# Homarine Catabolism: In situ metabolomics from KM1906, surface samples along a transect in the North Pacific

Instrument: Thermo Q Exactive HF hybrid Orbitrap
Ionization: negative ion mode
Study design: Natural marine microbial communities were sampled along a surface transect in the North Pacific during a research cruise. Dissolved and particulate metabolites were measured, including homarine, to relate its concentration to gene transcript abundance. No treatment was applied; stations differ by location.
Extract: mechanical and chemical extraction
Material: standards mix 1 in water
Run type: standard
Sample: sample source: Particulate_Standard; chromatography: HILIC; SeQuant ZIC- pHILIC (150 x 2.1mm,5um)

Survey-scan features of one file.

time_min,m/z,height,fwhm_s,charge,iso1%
1.25,61.987,3.4e6,10,-,-
1.33,325.185,3.9e5,85,1,18
1.36,61.987,3.3e6,8,-,-
1.36,96.976,8.0e5,12,-,-
1.36,311.169,4.0e5,17,1,21
1.37,298.943,3.8e6,6,1,5
1.37,545.102,7.5e5,9,1,31
1.37,106.040,6.7e5,5,-,-
1.43,95.979,1.3e6,25,-,-
1.45,149.027,8.2e6,7,1,5
1.45,413.077,1.3e6,7,1,17
1.45,587.043,5.8e5,6,1,23
1.45,214.081,4.3e5,8,-,-
1.53,61.987,3.3e6,13,-,-
1.53,171.138,9.7e5,8,1,13
1.57,157.123,5.7e6,8,1,10
1.64,143.107,7.2e6,8,1,8
1.64,457.014,3.3e5,9,-,-
1.67,281.053,3.1e7,8,1,11
1.67,149.027,8.2e6,8,1,6
1.67,563.112,9.0e5,6,1,30
1.67,532.995,3.5e5,8,1,23
1.70,455.018,1.9e6,9,1,23
1.70,135.944,1.7e6,8,1,5
1.71,96.976,8.0e5,20,-,-
1.73,61.017,3.2e5,5,-,-
1.75,106.040,3.2e6,6,-,-
1.75,83.024,1.1e6,9,-,-
1.75,107.035,5.5e5,7,-,-
1.75,109.040,4.9e5,6,-,-
1.75,145.051,3.9e5,6,-,-
1.76,129.091,2.8e6,7,1,8
1.76,258.150,3.5e5,17,1,15
1.79,61.987,3.3e6,7,-,-
1.81,112.985,2.4e7,7,1,2
1.81,68.995,6.7e6,7,1,1
1.87,171.048,2.7e6,7,1,9
1.87,205.036,1.7e6,7,1,9
1.87,127.058,5.9e5,6,-,-
1.89,135.944,1.8e6,11,-,-
1.92,137.023,7.5e7,6,1,8
1.92,93.033,3.0e7,6,1,7
1.92,106.040,4.4e6,3,-,-
1.92,91.029,4.7e5,6,-,-
1.93,61.987,3.5e6,8,-,-
1.95,115.075,1.1e7,6,1,6
1.95,96.976,8.0e5,18,-,-
1.98,171.012,9.4e5,6,-,-
1.99,211.912,5.2e5,5,-,-
2.01,61.017,5.3e5,15,-,-
2.01,212.235,3.9e5,11,-,-
2.09,147.011,1.0e7,6,1,5
2.09,99.008,9.6e6,6,1,5
2.09,135.044,1.0e6,6,1,7
2.10,106.040,2.4e6,4,-,-
2.10,83.024,7.8e5,4,-,-
2.10,109.040,3.8e5,4,-,-
2.15,61.987,3.4e6,7,-,-
2.15,96.976,7.3e5,4,-,-
2.21,101.060,2.7e6,5,-,-
2.21,91.021,1.7e6,5,-,-
2.21,237.124,8.7e5,16,1,15
2.21,137.940,6.2e5,92,-,-
2.24,149.027,1.0e8,4,1,6
2.24,121.029,4.4e6,4,-,-
2.24,106.040,1.8e6,4,-,-
2.24,202.072,9.1e5,4,-,-
2.24,150.027,8.5e5,4,-,-
2.24,101.023,6.5e5,4,-,-
2.24,297.047,4.4e5,4,-,-
2.24,107.035,3.5e5,4,-,-
2.28,144.066,2.1e7,7,1,7
2.28,74.024,9.9e5,7,-,-
2.28,156.029,6.5e5,6,-,-
2.29,166.054,1.9e6,591,-,-
2.29,116.928,1.3e6,58,-,-
2.29,318.032,1.0e6,7,1,11
2.31,119.016,5.5e6,11,1,4
2.35,134.046,1.1e6,23,1,7
2.35,74.993,4.3e5,28,-,-
2.37,61.987,3.3e6,6,-,-
2.37,135.944,1.3e6,8,-,-
2.37,214.081,5.2e5,8,-,-
2.40,80.964,8.5e5,25,-,-
2.40,114.935,5.3e5,27,-,-
2.41,337.907,5.3e5,19,-,-
2.43,232.925,4.1e5,20,-,-
2.49,135.944,1.3e6,7,-,-
2.51,61.017,4.7e5,7,-,-
2.51,75.008,3.9e5,70,-,-
2.52,96.976,8.3e5,11,-,-
2.52,211.912,3.3e5,8,-,-
2.57,96.959,4.4e5,4,-,-
2.58,61.987,3.6e6,17,-,-
2.64,106.040,6.9e5,4,-,-
2.64,83.024,5.4e5,4,-,-
2.66,304.079,6.4e5,33,1,15
2.68,95.979,1.3e6,64,-,-
2.68,134.046,6.5e5,15,-,-
2.72,61.987,3.4e6,8,-,-
2.74,125.035,7.5e6,34,1,6
2.75,135.944,1.3e6,9,-,-
2.83,241.083,1.9e6,35,1,12
2.84,106.040,3.3e6,3,-,-
2.84,83.024,8.9e5,4,-,-
2.84,109.040,6.4e5,4,-,-
2.84,107.035,5.8e5,6,-,-
2.88,277.060,1.2e6,34,1,12
2.91,96.976,8.6e5,7,-,-
2.98,61.987,3.3e6,11,-,-
2.98,116.928,1.1e6,61,-,-
3.00,135.944,1.2e6,17,-,-
3.03,95.979,1.3e6,14,-,-
3.06,61.987,3.2e6,6,-,-
3.11,96.976,8.1e5,11,-,-
3.12,106.040,9.6e5,5,-,-
3.12,61.017,4.0e5,25,-,-
3.18,96.976,8.7e5,6,-,-
3.20,61.987,3.4e6,10,-,-
3.28,96.976,8.3e5,5,-,-
3.35,248.973,2.2e7,707,-,-
3.35,61.987,3.7e6,7,-,-
3.35,255.233,2.7e6,451,1,18
3.35,283.265,2.2e6,414,-,-
3.35,144.066,3.8e5,4,-,-
3.35,235.121,3.2e5,247,-,-
3.38,96.976,8.5e5,22,-,-
3.51,214.082,5.0e5,7,-,-
3.54,135.944,9.5e5,41,-,-
3.59,83.024,3.7e5,11,-,-
3.62,106.040,1.2e6,6,-,-
3.63,80.964,8.3e5,140,-,-
3.68,61.987,3.4e6,18,-,-
3.68,95.979,1.3e6,37,-,-
3.71,96.976,8.7e5,4,-,-
3.71,336.328,3.2e5,243,-,-
3.76,208.934,4.8e5,132,-,-
3.79,61.987,3.5e6,9,-,-
3.80,130.050,6.4e6,39,1,6
3.82,61.017,3.9e5,10,-,-
3.82,304.017,3.7e5,24,-,-
3.83,96.976,8.1e5,8,-,-
3.83,83.024,3.9e5,14,-,-
3.86,74.024,4.9e5,39,-,-
3.96,87.044,9.8e5,13,-,-
3.97,126.904,6.3e6,14,-,-
3.99,61.987,5.4e6,9,-,-
4.00,214.081,4.4e5,8,-,-
4.05,61.987,5.8e6,5,-,-
4.08,235.953,4.4e5,82,-,-
4.12,135.944,7.7e5,30,-,-
4.15,83.024,4.6e5,4,-,-
4.15,61.017,4.1e5,4,-,-
4.23,116.927,7.8e5,12,-,-
4.24,96.976,8.5e5,25,-,-
4.27,211.911,4.5e5,7,-,-
4.27,61.017,4.1e5,12,-,-
4.32,106.040,1.0e6,7,-,-
4.32,83.024,6.3e5,4,-,-
4.38,284.268,4.8e5,395,-,-
4.39,61.987,3.8e6,7,-,-
4.39,116.927,9.1e5,17,-,-
4.39,214.081,4.7e5,9,-,-
4.50,211.912,3.3e5,9,-,-
4.59,96.976,8.2e5,14,-,-
4.63,87.044,4.0e6,47,-,-
4.63,164.071,3.6e6,36,1,10
4.66,61.987,3.6e6,9,-,-
4.68,186.150,4.7e5,36,1,18
4.68,230.140,4.7e5,44,-,-
4.70,292.141,4.2e5,44,1,18
4.71,197.042,3.7e5,33,-,-
4.76,134.046,1.2e7,30,-,-
4.82,135.050,6.7e5,31,-,-
4.86,96.976,8.2e5,12,-,-
4.94,214.081,5.3e5,5,-,-
4.96,61.987,3.6e6,19,-,-
4.97,80.964,7.1e5,6,-,-
5.00,95.979,1.2e6,34,-,-
5.02,106.040,1.3e6,3,-,-
5.02,83.024,5.6e5,4,-,-
5.02,109.040,3.6e5,4,-,-
5.09,112.051,4.7e6,28,-,-
5.11,96.976,7.8e5,16,-,-
5.11,135.944,6.7e5,151,-,-
5.11,106.040,4.5e5,7,-,-
5.15,116.927,8.7e5,38,-,-
5.30,96.959,3.5e6,4,-,-
5.35,96.976,8.5e5,10,-,-
5.43,96.976,7.7e5,5,-,-
5.53,106.040,1.2e6,4,-,-
5.53,83.024,5.8e5,6,-,-
5.59,61.987,3.5e6,13,-,-
5.59,116.034,6.0e5,5,-,-
5.61,87.044,5.4e5,52,-,-
5.67,116.034,1.1e6,5,-,-
5.67,61.017,4.8e5,12,-,-
5.70,116.928,9.2e5,34,-,-
5.70,91.021,3.8e5,231,-,-
5.72,106.040,8.2e5,4,-,-
